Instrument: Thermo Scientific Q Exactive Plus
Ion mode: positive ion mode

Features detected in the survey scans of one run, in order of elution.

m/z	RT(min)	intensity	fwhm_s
395.2938	12.79	8.5e5	3
763.3319	12.79	6.2e5	8
741.3186	12.79	5.9e5	3
413.3046	12.79	5.1e5	3
110.5215	12.80	3.3e6	19
139.9876	12.80	3.1e6	47
409.3418	12.80	2.3e6	3
337.1064	12.80	2.1e6	3
716.5074	12.80	1.2e6	3
297.2420	12.80	1.2e6	3
719.3055	12.80	6.6e5	3
315.2525	12.80	6.0e5	4
449.3252	12.80	5.3e5	5
784.3836	12.80	5.1e5	5
137.9872	12.80	4.6e5	60
288.2528	12.80	4.5e5	2
141.9584	12.81	3.3e6	44
100.5098	12.81	1.8e6	38
286.3099	12.81	1.2e6	5
156.9905	12.81	9.7e5	66
173.0595	12.81	6.5e5	3
610.4255	12.81	6.0e5	4
155.9933	12.81	5.8e5	53
130.5214	12.81	5.6e5	40
330.2995	12.81	5.2e5	3
632.4386	12.81	4.8e5	4
88.5089	12.81	4.5e5	44
99.0135	12.83	2.6e6	64
163.9903	12.83	2.2e6	63
223.9881	12.83	1.0e6	93
152.9946	12.83	8.8e5	58
207.0172	12.83	7.2e5	87
718.3444	12.83	5.8e5	2
411.3572	12.84	1.5e6	3
200.9953	12.84	1.2e6	15
566.3991	12.84	7.0e5	4
588.4119	12.84	6.6e5	4
696.3313	12.84	6.3e5	2
329.2139	12.84	4.9e5	2
542.3883	12.85	3.3e6	5
373.2729	12.85	1.5e6	3
851.3952	12.85	1.5e6	3
674.3185	12.85	6.2e5	2
525.3617	12.85	5.9e5	5
355.2624	12.85	5.5e5	5
614.4460	12.87	1.2e6	7
98.0134	12.87	1.1e6	67
487.3406	12.87	1.0e6	4
522.3728	12.87	9.9e5	5
109.0222	12.88	2.7e6	56
454.3001	12.88	2.4e6	5
440.2761	12.88	2.3e6	3
398.3257	12.88	2.2e6	3
469.3301	12.88	1.5e6	3
439.3635	12.88	1.1e6	2
500.3598	12.88	9.1e5	5
478.3468	12.88	8.0e5	4
113.0165	12.88	6.1e5	70
180.9895	12.88	5.2e5	66
630.2923	12.88	4.6e5	3
604.3803	12.88	4.4e5	5
456.3337	12.89	8.3e5	5
513.3541	12.89	5.1e5	3
186.9807	12.89	5.0e5	71
128.9505	12.89	4.6e5	61
110.5215	12.90	3.0e6	3
241.0379	12.90	6.6e5	3
526.3574	12.90	6.1e5	5
415.3197	12.90	5.4e5	3
434.3209	12.90	5.4e5	5
143.1064	12.90	4.8e5	5
287.8883	12.92	5.4e5	13
165.9907	12.92	5.3e5	69
295.1900	12.93	2.8e6	2
227.2002	12.93	2.2e6	3
138.9951	12.93	1.5e6	54
184.9853	12.93	1.3e6	71
327.2160	12.93	1.0e6	2
349.1980	12.93	7.1e5	2
328.9147	12.93	5.6e5	12
762.5548	12.93	4.4e5	5
109.5214	12.94	1.0e6	68
341.3522	12.94	1.0e6	3
110.5215	12.96	3.3e6	20
193.1746	12.96	2.3e6	3
111.5217	12.96	9.4e5	74
484.2659	12.96	6.6e5	5
424.3410	12.97	2.6e6	3
268.1147	12.97	5.6e5	4
529.3625	12.97	5.3e5	4
718.5287	12.97	5.2e5	6
355.3677	12.97	5.1e5	3
173.0594	12.98	1.6e6	2
591.1482	12.98	1.3e6	3
352.5559	12.98	9.9e5	4
675.1665	12.98	9.0e5	3
688.4823	12.98	8.5e5	7
374.3622	12.98	8.2e5	4
207.0645	12.98	6.8e5	3
353.1011	12.98	5.6e5	3
670.2111	12.98	5.3e5	7
87.2866	13.00	3.4e6	2
616.4044	13.00	3.2e6	2
247.1289	13.00	2.0e6	4
213.1480	13.00	1.8e6	3
447.2178	13.00	1.6e6	4
398.3041	13.00	1.4e6	2
181.1219	13.00	1.4e6	3
657.4767	13.00	1.3e6	5
243.2103	13.00	1.2e6	2
321.2567	13.00	1.2e6	2
91.0540	13.00	1.1e6	3
215.1790	13.00	1.1e6	2
189.1633	13.00	9.8e5	2
520.3388	13.00	9.8e5	3
105.0695	13.00	9.7e5	3
195.1375	13.00	9.2e5	3
450.3565	13.00	8.5e5	3
382.0867	13.00	8.1e5	2
175.1477	13.00	7.9e5	2
679.4582	13.00	7.8e5	6
840.5123	13.00	7.5e5	2
135.1164	13.00	7.4e5	4
839.5093	13.00	7.4e5	2
95.0853	13.00	7.1e5	3
201.1632	13.00	6.7e5	2
275.2000	13.00	6.3e5	2
203.1790	13.00	6.1e5	2
485.3364	13.00	5.9e5	4
121.1007	13.00	5.8e5	3
161.1321	13.00	5.7e5	2
109.1008	13.00	5.6e5	5
89.3181	13.00	5.4e5	2
133.1007	13.00	5.3e5	3
244.6260	13.00	5.1e5	2
118.0648	13.00	5.1e5	3
492.2399	13.00	4.7e5	3
486.2491	13.00	4.7e5	2
491.3290	13.00	4.7e5	4
147.1164	13.00	4.6e5	2
600.3936	13.00	4.5e5	4
221.1532	13.00	4.4e5	4
586.4146	13.01	3.7e6	7
466.3514	13.01	9.3e5	3
540.3716	13.01	6.8e5	5
614.4095	13.01	6.5e5	5
349.2730	13.02	3.1e6	2
383.3300	13.02	2.4e6	3
829.6529	13.02	1.9e6	3
389.2655	13.02	8.4e5	2
459.3438	13.02	6.2e5	4
569.3877	13.02	5.5e5	6
487.3405	13.04	1.7e6	3
416.3543	13.04	8.0e5	3
286.3099	13.04	6.3e5	6
526.3205	13.04	5.2e5	4
639.4452	13.04	4.8e5	5
661.4596	13.04	4.5e5	4
523.3184	13.05	6.0e5	4
314.3048	13.06	1.2e6	4
498.3263	13.06	8.4e5	5
478.2919	13.06	7.6e5	4
617.4332	13.06	4.8e5	5
356.3517	13.07	1.9e6	4
299.2576	13.07	6.8e5	2
595.4203	13.07	6.4e5	5
281.2471	13.07	5.7e5	5
520.3386	13.09	3.5e6	3
411.3573	13.09	3.1e6	3
353.2681	13.09	1.3e6	3
532.3467	13.09	1.3e6	2
537.3023	13.09	9.7e5	2
573.4071	13.09	6.6e5	5
322.2583	13.09	6.4e5	2
483.3072	13.09	5.2e5	3
285.1236	13.09	5.2e5	2
305.2318	13.09	5.0e5	2
355.2626	13.10	1.6e6	3
410.3104	13.10	1.2e6	3
366.2845	13.10	1.2e6	3
408.3101	13.10	1.2e6	3
454.3366	13.10	8.9e5	2
498.3627	13.10	5.6e5	3
199.1688	13.10	5.1e5	4
551.3936	13.11	8.3e5	5
599.4080	13.11	5.1e5	3
205.0169	13.13	1.7e6	70
507.3676	13.13	1.0e6	6
529.3805	13.13	9.3e5	5
349.2730	13.14	1.7e6	3
394.2768	13.15	1.3e6	4
399.3575	13.15	1.1e6	4
485.3547	13.15	9.4e5	6
417.2952	13.15	7.0e5	4
454.2920	13.17	2.3e6	4
512.3417	13.17	2.3e6	4
600.4307	13.17	2.2e6	6
463.3417	13.17	8.7e5	6
353.2682	13.18	2.7e6	3
532.3469	13.18	2.4e6	5
